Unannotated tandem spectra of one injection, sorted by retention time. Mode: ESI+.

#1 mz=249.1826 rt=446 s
**intense (> 25 %)** 178.0590, 249.1825
**moderate (5–25 %)** 87.0249, 98.9767, 135.0805, 136.0481, 143.0798, 161.0097, 186.9235, 191.0211, 199.0952, 205.0890, 236.0892, 245.0867

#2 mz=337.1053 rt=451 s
**intense (> 25 %)** 337.1053
**moderate (5–25 %)** 80.9488, 115.0383, 118.9932, 128.9899, 130.0304, 148.8952, 212.9487, 264.9895, 276.8789, 286.9667, 289.0538, 292.9035, 300.9451

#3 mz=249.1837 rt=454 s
**intense (> 25 %)** 249.1823
**moderate (5–25 %)** 119.0577, 152.0052, 169.0541, 175.0338, 175.9801, 178.0580, 195.0012, 212.9551, 219.1100, 222.1173, 224.9470, 225.9396, 236.0900

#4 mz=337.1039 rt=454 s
**intense (> 25 %)** 337.1057
**moderate (5–25 %)** 141.0207, 149.0173, 151.0080, 151.1514, 159.0087, 186.9946, 189.0458, 239.2373, 243.0611, 262.9847, 275.0237, 275.1969, 310.9095

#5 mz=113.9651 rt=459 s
**intense (> 25 %)** 90.9475, 91.0024, 100.0097, 100.9425, 101.0060, 113.9638
**moderate (5–25 %)** 81.9976, 92.0036, 92.0539, 96.0436, 104.9551, 108.9589

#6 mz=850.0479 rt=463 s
**intense (> 25 %)** 808.0026
**moderate (5–25 %)** 111.0464, 176.0334, 222.9612, 236.9572, 269.0210, 361.0712, 433.9284, 514.3281, 652.6968, 808.9922, 810.0150
**faint (≤ 5 %)** 175.9873, 585.4821

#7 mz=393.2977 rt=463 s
**intense (> 25 %)** 393.3023
**moderate (5–25 %)** 120.0374, 131.0047, 177.1282, 197.8781, 218.1350, 236.0115, 247.8755, 287.0806, 304.0627, 323.8868, 325.8648, 343.0145, 349.0340

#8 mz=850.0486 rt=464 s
**intense (> 25 %)** 808.0043
**moderate (5–25 %)** 175.9913, 297.9190, 299.9269, 317.9309, 331.1470, 432.9329, 461.9572, 675.9811, 809.0201, 850.0453
**faint (≤ 5 %)** 199.0977, 484.8354, 725.5290

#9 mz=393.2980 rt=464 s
**intense (> 25 %)** 97.0657, 111.0809, 131.0025, 146.9875, 150.0243, 176.1109, 205.0530, 260.9776, 264.9283, 301.0939, 304.8716, 309.9891, 357.0255, 357.0739

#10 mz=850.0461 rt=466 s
**intense (> 25 %)** 808.0011
**moderate (5–25 %)** 149.0634, 292.9873, 319.9328, 359.9439, 809.0203, 850.0516
**faint (≤ 5 %)** 233.9119, 248.9129, 339.9348, 451.9513, 523.9524, 675.9871, 810.0023

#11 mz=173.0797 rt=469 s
**intense (> 25 %)** 89.0598, 131.9322, 133.9278, 149.9398, 150.0190, 173.0827
**moderate (5–25 %)** 103.0786, 110.9125, 126.0980, 128.9811, 132.9885, 133.9706, 152.1853, 156.9616

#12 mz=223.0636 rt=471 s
**intense (> 25 %)** 84.9598, 113.9661, 115.0191, 131.0032, 136.9324, 139.9245, 141.0319, 141.9587, 163.1133, 189.0157, 191.0035, 205.0276, 207.0390, 223.0616

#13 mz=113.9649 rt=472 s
**intense (> 25 %)** 90.9519, 91.0014, 100.0076, 113.9654
**moderate (5–25 %)** 81.9989, 82.9958, 83.0604, 92.0026, 97.0669, 100.9434, 103.0106, 111.9707, 112.0636
**faint (≤ 5 %)** 95.0182

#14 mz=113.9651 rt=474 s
**intense (> 25 %)** 91.0011, 113.9645
**moderate (5–25 %)** 82.9940, 87.9954, 88.0240, 90.9473, 92.0057, 92.0156, 94.9015, 99.0051, 101.0058, 103.0112, 104.0089, 111.0180

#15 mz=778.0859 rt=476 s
**intense (> 25 %)** 693.9890, 736.0305
**moderate (5–25 %)** 115.0362, 245.9368, 269.0013, 338.0117, 377.2072, 404.3617, 409.0202, 411.9345, 444.8245, 484.1557, 549.1555, 694.9915

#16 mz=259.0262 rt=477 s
**intense (> 25 %)** 131.0029, 149.0116, 167.0246
**moderate (5–25 %)** 93.0675, 99.0438, 99.0786, 165.0662, 165.8618, 167.9884, 184.9878, 187.0716, 218.9677, 223.0413, 230.9263

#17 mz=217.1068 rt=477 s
**intense (> 25 %)** 177.0080, 217.1044
**moderate (5–25 %)** 121.1014, 129.9744, 131.0024, 133.9274, 166.0625, 167.0320, 174.9587, 175.0919, 175.9605, 176.0469, 179.0580, 204.1229

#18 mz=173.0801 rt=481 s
**intense (> 25 %)** 131.9299, 149.9409, 173.0808
**moderate (5–25 %)** 79.0139, 84.9598, 90.9608, 97.9407, 99.0820, 125.9672, 131.0029, 133.9269, 143.0647, 154.0863, 167.0273

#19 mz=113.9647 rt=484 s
**intense (> 25 %)** 113.9654
**moderate (5–25 %)** 82.0177, 86.9983, 90.9522, 91.0031, 92.0017, 100.0070, 100.9438, 101.0042, 103.9519, 109.0147

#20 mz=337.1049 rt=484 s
**intense (> 25 %)** 281.0098, 337.1051
**moderate (5–25 %)** 125.0215, 137.0630, 144.0627, 197.1580, 225.9855, 238.9670, 244.8973, 257.0951, 259.8329, 293.1415, 293.8966, 308.8969

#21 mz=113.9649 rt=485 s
**intense (> 25 %)** 90.9505, 91.0020, 113.9660
**moderate (5–25 %)** 81.9968, 83.0513, 91.9998, 97.0678, 100.0084, 101.0088, 104.0348

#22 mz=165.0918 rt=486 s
**intense (> 25 %)** 84.9603, 137.0968, 165.0945
**moderate (5–25 %)** 119.0892, 120.9459, 129.0730, 131.0037, 134.9972, 137.0596, 141.0690, 141.9550, 143.9933, 147.0863, 160.9967

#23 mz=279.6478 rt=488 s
**intense (> 25 %)** 104.1089, 149.0363, 165.1006, 184.0748, 198.9686
**moderate (5–25 %)** 112.9907, 130.8889, 133.0975, 209.9547, 212.1023, 228.9803, 245.2425, 258.0027, 258.1339

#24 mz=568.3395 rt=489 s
**intense (> 25 %)** 104.1092, 184.0753, 568.3391
**moderate (5–25 %)** 86.0957, 125.0005, 258.1102
**faint (≤ 5 %)** 264.8777, 281.0747, 507.2520, 526.5117, 527.0319, 550.3242, 551.3465, 566.3202

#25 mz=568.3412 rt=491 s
**intense (> 25 %)** 184.0743, 185.0758, 568.3375
**moderate (5–25 %)** 197.0800, 346.7617, 391.0171, 443.7847, 476.9926, 507.2610, 510.0470, 522.4979, 526.4973, 550.3155, 566.3641

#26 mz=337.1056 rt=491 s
**intense (> 25 %)** 337.1019
**moderate (5–25 %)** 97.0984, 100.0779, 131.0003, 135.1204, 163.1488, 231.0483, 241.0554, 254.2499, 276.2417, 279.1121, 279.1488, 305.9545, 321.3119

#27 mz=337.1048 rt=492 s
**intense (> 25 %)** 337.1057
**moderate (5–25 %)** 85.0664, 131.0005, 131.9662, 154.1227, 161.9855, 165.1657, 249.1849, 269.0866, 276.8759, 279.1696, 282.9022, 285.0468, 319.3028

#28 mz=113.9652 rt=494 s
**intense (> 25 %)** 90.9496, 91.0029, 92.0024, 100.0070, 113.9643
**moderate (5–25 %)** 82.9946, 83.9773, 87.0453, 104.0060, 108.9602

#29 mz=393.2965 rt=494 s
**intense (> 25 %)** 113.1373, 149.0319, 182.0868, 240.1058, 248.9285, 249.0102, 293.1794, 314.1029, 346.6595, 351.2932, 358.8767, 361.2059, 382.9719, 391.2857

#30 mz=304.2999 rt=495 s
**intense (> 25 %)** 304.2983
**moderate (5–25 %)** 123.0807, 139.0117, 149.0151, 158.0676, 172.9885, 194.9788, 212.2374, 213.2396, 256.0433, 258.0892, 258.9468, 279.0248, 281.1201

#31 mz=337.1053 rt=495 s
**intense (> 25 %)** 279.0841, 337.1033
**moderate (5–25 %)** 124.0840, 125.0249, 165.0501, 170.1542, 178.1702, 191.0047, 199.0159, 214.1302, 230.8873, 266.8340, 332.2427, 335.1942

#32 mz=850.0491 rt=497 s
**intense (> 25 %)** 807.9979
**moderate (5–25 %)** 168.9806, 225.9295, 548.8174, 612.8228, 736.2037, 809.0077, 810.0458, 850.0429
**faint (≤ 5 %)** 248.9963, 319.9374, 344.1419, 809.9991, 847.5378

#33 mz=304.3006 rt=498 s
**intense (> 25 %)** 304.2980
**moderate (5–25 %)** 84.0462, 91.0559, 92.0577, 153.0956, 168.0084, 184.9409, 205.9947, 210.0467, 213.2413, 213.9526, 265.9956, 269.1254, 269.2114

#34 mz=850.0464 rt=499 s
**intense (> 25 %)** 808.0012
**moderate (5–25 %)** 175.9900, 267.9988, 548.0425, 807.9373, 809.0028, 850.0443
**faint (≤ 5 %)** 98.9768, 264.9402, 299.9273, 367.1385, 456.2913, 757.0527, 808.2798

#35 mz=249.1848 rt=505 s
**intense (> 25 %)** 193.1219, 249.1845
**moderate (5–25 %)** 80.9472, 125.0316, 129.0925, 131.0012, 138.0659, 154.0489, 174.9925, 191.1178, 194.1228, 218.1291, 221.1518, 222.8453

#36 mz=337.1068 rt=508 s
**intense (> 25 %)** 337.1042
**moderate (5–25 %)** 132.0091, 140.0529, 156.1357, 167.0305, 222.8931, 264.9539, 277.1414, 279.0739, 291.0500, 293.0062, 321.3123, 335.0641, 335.1808

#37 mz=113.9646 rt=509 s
**intense (> 25 %)** 90.9468, 91.0030, 113.9660
**moderate (5–25 %)** 90.0006, 91.9521, 100.0081, 100.9408, 103.9502

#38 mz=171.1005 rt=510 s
**intense (> 25 %)** 125.1006, 171.1005
**moderate (5–25 %)** 90.9041, 100.9917, 102.9561, 111.0810, 115.0046, 125.0577, 131.9358, 144.9814, 151.9835, 153.1022, 153.9463, 155.1060

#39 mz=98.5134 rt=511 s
**intense (> 25 %)** 87.0052, 96.0106
**moderate (5–25 %)** 81.9634, 86.0050, 88.0045, 97.0085

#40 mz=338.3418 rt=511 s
**intense (> 25 %)** 125.1334, 169.0314, 202.0439, 211.1296, 233.2325, 263.1947, 272.0981, 278.9702, 296.9879, 297.1671, 302.1202, 313.2017, 321.3256, 331.2191

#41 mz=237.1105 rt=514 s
**intense (> 25 %)** 237.1122
**moderate (5–25 %)** 89.0622, 101.0621, 123.0400, 123.0823, 125.0323, 149.0103, 176.9785, 177.0092, 181.0848, 194.9540, 194.9779, 195.0194, 212.9422

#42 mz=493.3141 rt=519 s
**intense (> 25 %)** 493.3172
**moderate (5–25 %)** 80.9503, 87.0479, 184.0768, 211.0303, 243.1215, 292.0754, 306.9799, 324.8747, 326.9744, 379.8718, 381.1743, 389.9375, 491.3066

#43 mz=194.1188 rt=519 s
**intense (> 25 %)** 109.9596, 130.9981, 135.0436, 194.1209
**moderate (5–25 %)** 107.0483, 110.0753, 118.9962, 132.0091, 133.9683, 149.0131, 151.9574, 152.1979, 170.9448, 189.0200

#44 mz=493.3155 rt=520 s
**intense (> 25 %)** 493.3137
**moderate (5–25 %)** 84.9588, 141.0226, 171.0607, 179.1111, 256.9320, 327.1424, 356.8202, 368.9176, 391.1135, 398.7250, 414.0488, 417.9006, 459.0306

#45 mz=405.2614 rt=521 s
**intense (> 25 %)** 405.2605
**moderate (5–25 %)** 140.0706, 182.9940, 193.0859, 207.0775, 209.9300, 236.9774, 258.9316, 359.2525, 360.8897, 366.9017, 367.1804, 376.9058, 403.2566

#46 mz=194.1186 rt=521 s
**intense (> 25 %)** 131.0012, 194.1205
**moderate (5–25 %)** 74.9763, 107.0490, 107.9622, 133.0878, 135.0445, 138.0658, 150.9368, 151.9489, 159.1001, 166.9922, 167.0715, 170.9470

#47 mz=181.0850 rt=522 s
**intense (> 25 %)** 123.0416, 123.0843, 181.0826
**moderate (5–25 %)** 97.9707, 113.9649, 120.9159, 125.0418, 128.9639, 138.0694, 148.0434, 159.9700, 163.9942, 175.0379, 179.1048

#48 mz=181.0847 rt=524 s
**intense (> 25 %)** 181.0836
**moderate (5–25 %)** 80.9497, 86.9398, 95.9744, 101.1010, 110.9710, 121.1032, 123.0477, 139.9662, 141.9557, 152.9399, 159.9653, 163.9859, 177.9805

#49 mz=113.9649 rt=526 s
**intense (> 25 %)** 90.9494, 91.0025, 113.9640
**moderate (5–25 %)** 91.9999, 100.0082, 101.0005, 103.9539, 108.9561, 111.9727

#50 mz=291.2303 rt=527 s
**intense (> 25 %)** 291.2295
**moderate (5–25 %)** 116.9258, 131.0043, 133.0177, 141.0928, 170.8572, 213.1281, 228.0235, 231.0615, 247.0517, 251.9835, 254.8604, 257.8467, 273.1107

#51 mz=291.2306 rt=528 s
**intense (> 25 %)** 291.2288
**moderate (5–25 %)** 123.1209, 128.9459, 130.9946, 135.0202, 150.9393, 153.0020, 175.9702, 181.0907, 184.9511, 189.0446, 196.0339, 196.1919, 251.0466

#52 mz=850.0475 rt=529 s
**intense (> 25 %)** 808.0001, 850.0440
**moderate (5–25 %)** 137.0996, 227.9235, 229.9220, 281.0487, 299.9363, 351.1869, 431.9409, 675.9872, 694.0224, 781.6384, 809.0097, 810.0328

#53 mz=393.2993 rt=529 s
**intense (> 25 %)** 393.3046
**moderate (5–25 %)** 80.9497, 180.1825, 210.8853, 225.1340, 244.9464, 249.9135, 258.8127, 282.1329, 284.9283, 291.8203, 317.9675, 346.1857, 347.1962

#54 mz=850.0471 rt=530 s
**intense (> 25 %)** 807.9990
**moderate (5–25 %)** 339.9380, 809.0092, 850.0527
**faint (≤ 5 %)** 183.9542, 212.9173, 227.9276, 233.9770, 237.9389, 238.9543, 320.9107, 563.9650, 607.5337, 617.7167

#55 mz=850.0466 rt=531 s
**intense (> 25 %)** 807.9963
**moderate (5–25 %)** 157.0128, 175.9868, 248.9159, 250.0691, 274.8638, 319.9458, 355.9379, 391.9437, 530.3406, 710.1033, 808.4146, 809.0002, 850.0408

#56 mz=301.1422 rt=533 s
**intense (> 25 %)** 301.1393
**moderate (5–25 %)** 82.0789, 109.0644, 133.9660, 143.9853, 169.0232, 169.0877, 213.0803, 258.2632, 259.0111, 274.8891, 277.8503, 295.8912, 299.2205

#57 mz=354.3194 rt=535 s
**intense (> 25 %)** 331.3007, 354.3206
**moderate (5–25 %)** 111.0750, 123.1194, 127.0939, 147.0863, 175.0296, 191.0427, 201.1685, 228.9758, 241.1244, 261.0687, 300.0208, 349.3134

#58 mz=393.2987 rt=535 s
**intense (> 25 %)** 393.2970
**moderate (5–25 %)** 81.0717, 149.0132, 185.1283, 194.9841, 201.0469, 249.0581, 254.8787, 264.9657, 280.1439, 281.1726, 296.9623, 371.0853, 372.2538

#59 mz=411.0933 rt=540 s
**intense (> 25 %)** 359.2447, 411.0934
**moderate (5–25 %)** 82.9464, 113.0929, 124.9911, 224.0628, 237.0748, 252.9470, 307.8270, 333.8799, 359.1833, 360.2488, 364.1565, 395.8441

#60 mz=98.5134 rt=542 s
**intense (> 25 %)** 87.0046, 96.0095, 97.0118
**moderate (5–25 %)** 78.0004, 88.0056, 95.9924

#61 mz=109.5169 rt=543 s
**intense (> 25 %)** 78.0002, 87.0047, 96.0105
**moderate (5–25 %)** 86.0061, 88.0063, 90.9507, 95.0120, 95.0331, 97.0096, 97.0298, 98.0135, 99.9477, 105.0161, 106.0165

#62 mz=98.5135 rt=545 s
**intense (> 25 %)** 87.0060, 96.0077
**moderate (5–25 %)** 77.9996, 79.0200, 80.9413, 97.0131
**faint (≤ 5 %)** 86.9773

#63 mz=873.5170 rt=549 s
**intense (> 25 %)** 873.5192
**moderate (5–25 %)** 551.2640, 869.5785, 870.5695
**faint (≤ 5 %)** 183.0988, 189.0154, 333.1691, 447.2166, 449.2225, 535.2733, 582.7418, 595.2892, 613.8245, 639.3254

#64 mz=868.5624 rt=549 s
**intense (> 25 %)** 868.5618
**moderate (5–25 %)** 89.0604, 121.0661, 131.0863, 164.1172, 331.1821, 335.7883, 364.7950, 420.8383, 558.0981, 648.6259, 733.1377, 778.8210, 816.0518

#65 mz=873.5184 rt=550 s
**intense (> 25 %)** 873.5215
**moderate (5–25 %)** 184.1034, 205.0790, 213.0717, 223.1287, 287.1084, 308.9629, 381.6994, 433.8356, 527.7862, 585.9399, 597.2606, 656.2447, 869.5853

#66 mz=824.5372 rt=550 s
**intense (> 25 %)** 824.5459
**moderate (5–25 %)** 155.0332, 181.9884, 184.9977, 205.1085, 211.0907, 243.1192, 277.2178, 278.2274, 343.1097, 565.6823, 579.2856, 768.4809, 786.2620

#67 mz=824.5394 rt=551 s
**intense (> 25 %)** 117.0518, 233.1905, 245.0801, 263.0239, 293.0009, 822.0184, 824.5405
**moderate (5–25 %)** 271.1062, 297.0217, 505.7633, 551.2474, 628.4725, 762.4837, 820.5304

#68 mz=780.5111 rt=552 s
**intense (> 25 %)** 693.9891, 780.5090
**moderate (5–25 %)** 89.0585, 117.0541, 123.0087, 184.0733, 233.1840, 271.1167, 507.2362, 561.9798, 602.1418, 613.3472, 714.3795, 738.0341

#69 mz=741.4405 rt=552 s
**intense (> 25 %)** 741.4376
**moderate (5–25 %)** 169.0507, 738.4963
**faint (≤ 5 %)** 99.0481, 104.1100, 140.0907, 143.0551, 184.0741, 271.0628, 282.2673, 303.1451, 331.1363, 419.1811, 491.2420

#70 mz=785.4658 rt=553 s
**intense (> 25 %)** 184.0751, 785.4667
**moderate (5–25 %)** 183.0667, 234.2012, 400.9559, 424.0471, 482.2140, 551.2775, 694.4882
**faint (≤ 5 %)** 139.0363, 185.0772, 232.8918, 265.2547, 559.2161

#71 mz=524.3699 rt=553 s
**intense (> 25 %)** 104.1097, 184.0751, 524.3701
**moderate (5–25 %)** 80.9492, 125.0012, 196.1075, 341.3120, 438.9332, 456.8611, 483.1743, 488.6552, 498.5031, 506.3713, 521.3038

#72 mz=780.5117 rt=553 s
**intense (> 25 %)** 184.0782, 233.1891, 297.9362, 502.9667, 693.9946, 780.5037
**moderate (5–25 %)** 136.9745, 155.0765, 169.0153, 253.0517, 356.2029, 376.1651, 446.7454, 720.4464

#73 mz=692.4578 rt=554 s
**intense (> 25 %)** 692.4560
**moderate (5–25 %)** 119.0891, 165.0942, 175.0981, 233.1917, 271.1503, 277.2140, 650.8432
**faint (≤ 5 %)** 161.0821, 174.0173, 205.1116, 292.9738, 318.9370, 463.2384

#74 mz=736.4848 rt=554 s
**intense (> 25 %)** 133.0863, 147.0831, 184.0738, 736.4818
**moderate (5–25 %)** 89.0583, 117.0582, 123.0454, 255.1212, 287.1659, 331.1322, 331.2187, 367.2385, 500.7420, 576.8101

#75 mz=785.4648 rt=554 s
**intense (> 25 %)** 184.0754, 785.4663
**moderate (5–25 %)** 146.9914, 271.1502, 351.9508, 461.2950, 536.3295, 549.9849, 595.0372, 606.3004, 611.8242, 713.3746, 782.4255, 783.5880

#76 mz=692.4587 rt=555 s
**intense (> 25 %)** 692.4562
**moderate (5–25 %)** 131.0685, 215.0890, 233.1931, 249.7979, 253.1387, 277.2169, 295.1874, 357.7787, 397.1894, 432.8060, 530.0287, 557.3033, 591.6087

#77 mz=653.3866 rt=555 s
**intense (> 25 %)** 653.3873
**faint (≤ 5 %)** 91.0656, 152.0062, 315.1385, 403.2092, 489.0741, 535.6679, 541.0109, 541.2630, 563.3549, 581.2892, 607.3851, 609.4224, 650.4411

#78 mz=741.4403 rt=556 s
**intense (> 25 %)** 741.4399
**moderate (5–25 %)** 135.0783, 271.1087, 363.9565
**faint (≤ 5 %)** 86.0965, 237.1234, 349.0433, 359.1678, 419.1794, 420.9662, 489.0320, 505.5335, 547.2813, 738.4733

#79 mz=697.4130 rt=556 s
**intense (> 25 %)** 697.4128
**faint (≤ 5 %)** 209.0811, 214.0864, 286.8116, 296.1039, 334.8466, 374.1849, 393.2922, 507.8111, 615.8857, 671.9097, 694.4877, 695.3354, 695.4927

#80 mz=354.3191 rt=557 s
**intense (> 25 %)** 331.2992, 332.3045
**moderate (5–25 %)** 75.0229, 80.0284, 107.0513, 111.0645, 117.0716, 137.1336, 145.1071, 230.1565, 286.8294, 313.2950, 314.3018, 354.3225

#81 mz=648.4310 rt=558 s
**intense (> 25 %)** 648.4352
**moderate (5–25 %)** 89.0623, 121.0662, 131.0742, 155.0328, 165.0941, 207.1784, 233.1525, 233.1888, 290.9841, 435.2103, 445.1568, 555.2100, 564.1728

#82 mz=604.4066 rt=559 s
**intense (> 25 %)** 604.4070
**moderate (5–25 %)** 89.0601, 165.0940, 183.0585, 233.1981, 277.2162, 286.0624, 450.9603, 559.3830
**faint (≤ 5 %)** 313.1358, 321.2265, 374.2495, 375.2526, 439.9355

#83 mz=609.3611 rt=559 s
**intense (> 25 %)** 609.3611
**faint (≤ 5 %)** 140.0461, 218.9039, 252.8953, 262.9856, 263.9970, 297.8534, 332.0934, 367.1679, 499.4511, 519.9754, 536.4218, 553.2796, 607.4059

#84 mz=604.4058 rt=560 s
**intense (> 25 %)** 87.0448, 121.0669, 277.2128, 447.2651, 604.4043
**moderate (5–25 %)** 89.0602, 224.9099, 246.9229, 273.1384, 276.0345, 335.1887, 370.8114, 475.2281, 587.8774

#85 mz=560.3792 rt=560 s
**intense (> 25 %)** 560.3786
**moderate (5–25 %)** 89.0615, 121.0638, 135.0843, 165.0913, 277.2198, 368.0052, 376.9572, 403.2411, 467.0414, 491.0280, 493.2433, 515.3559, 544.1805

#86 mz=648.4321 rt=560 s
**intense (> 25 %)** 550.5065, 648.4283
**moderate (5–25 %)** 118.0733, 133.0857, 136.0039, 151.0742, 166.0901, 169.0173, 242.0708, 277.1321, 340.1702, 513.3737, 527.6227, 604.4290

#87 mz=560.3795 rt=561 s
**intense (> 25 %)** 560.3801
**moderate (5–25 %)** 89.0598, 119.0466, 119.0854, 121.0668, 165.0924, 207.1158, 233.1893, 259.2080, 321.2496, 397.1857, 403.2292, 404.2343, 515.3607

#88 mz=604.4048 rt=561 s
**intense (> 25 %)** 604.4058
**moderate (5–25 %)** 107.0487, 122.0682, 124.9935, 186.9992, 237.1069, 277.2140, 297.1770, 341.8702, 343.9124, 438.5141, 462.3530, 476.9449, 572.2438

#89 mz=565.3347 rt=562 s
**intense (> 25 %)** 565.3352
**moderate (5–25 %)** 287.1500
**faint (≤ 5 %)** 80.9495, 203.0319, 224.9355, 377.0683, 394.3587, 407.8486, 408.2579, 431.1881, 502.6055, 519.8182, 535.8734, 563.3070

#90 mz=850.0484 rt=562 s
**intense (> 25 %)** 808.0032, 809.0016
**moderate (5–25 %)** 192.9922, 216.9520, 236.9530, 318.9420, 409.9477, 431.9507, 471.9637, 693.9953, 762.9946, 806.7968, 810.0128, 850.0488

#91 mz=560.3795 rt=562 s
**intense (> 25 %)** 560.3820
**moderate (5–25 %)** 121.0678, 147.0845, 150.9713, 223.1320, 233.1876, 267.1113, 379.1675, 384.7760, 420.8557, 445.1102, 449.0357, 471.6573, 509.0533

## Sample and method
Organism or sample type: Mus musculus
Instrument: maXis 4G
Setting: specific-pathogen-free
Extract: methanol
Material: peripheral blood plasma
Dose: 10x dilution
Project: GF vs SPF murine portal peripheral blood
